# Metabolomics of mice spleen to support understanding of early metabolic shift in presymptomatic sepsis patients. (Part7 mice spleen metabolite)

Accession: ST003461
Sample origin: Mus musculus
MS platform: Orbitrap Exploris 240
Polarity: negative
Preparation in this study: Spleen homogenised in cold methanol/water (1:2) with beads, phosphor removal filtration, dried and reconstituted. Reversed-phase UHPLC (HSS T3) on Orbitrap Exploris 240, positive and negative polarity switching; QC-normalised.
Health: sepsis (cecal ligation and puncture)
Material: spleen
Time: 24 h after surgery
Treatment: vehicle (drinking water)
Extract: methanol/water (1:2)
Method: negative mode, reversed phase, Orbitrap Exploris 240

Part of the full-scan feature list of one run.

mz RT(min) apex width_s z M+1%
149.887 6.79 1.2e5 10 - -
185.845 6.79 1.1e5 20 - -
168.989 6.79 1.0e5 4 - -
344.219 6.79 7.5e4 4 - -
231.871 6.79 5.9e4 18 - -
238.858 6.79 5.8e4 17 - -
212.979 6.79 5.3e4 3 - -
163.847 6.79 5.3e4 15 - -
125.873 6.80 4.5e5 7 - -
513.255 6.80 3.7e5 3 1 21
132.868 6.80 1.7e5 51 - -
435.238 6.80 1.5e5 3 1 25
229.874 6.80 1.5e5 42 - -
193.877 6.80 1.4e5 9 - -
462.257 6.80 1.2e5 3 - -
187.861 6.80 9.2e4 9 - -
153.900 6.80 8.1e4 44 - -
148.879 6.80 6.9e4 8 - -
221.843 6.80 6.0e4 17 - -
445.267 6.80 5.9e4 3 - -
219.863 6.80 5.9e4 11 - -
383.230 6.80 5.7e4 5 - -
293.114 6.81 2.3e5 3 - -
461.089 6.81 1.2e5 3 - -
364.201 6.81 1.0e5 3 - -
451.061 6.83 6.6e4 3 - -
314.209 6.84 4.6e5 3 - -
330.204 6.84 2.5e5 3 - -
428.202 6.84 1.9e5 3 - -
606.388 6.84 1.7e5 3 - -
112.988 6.84 1.0e5 4 - -
903.497 6.84 6.8e4 3 - -
444.196 6.84 6.6e4 3 - -
271.065 6.84 5.8e4 3 - -
377.041 6.84 5.5e4 3 - -
402.021 6.85 4.5e5 3 1 29
345.143 6.85 4.3e5 3 - -
377.081 6.85 4.2e5 3 1 15
406.084 6.85 2.4e5 3 - -
420.083 6.85 1.7e5 3 - -
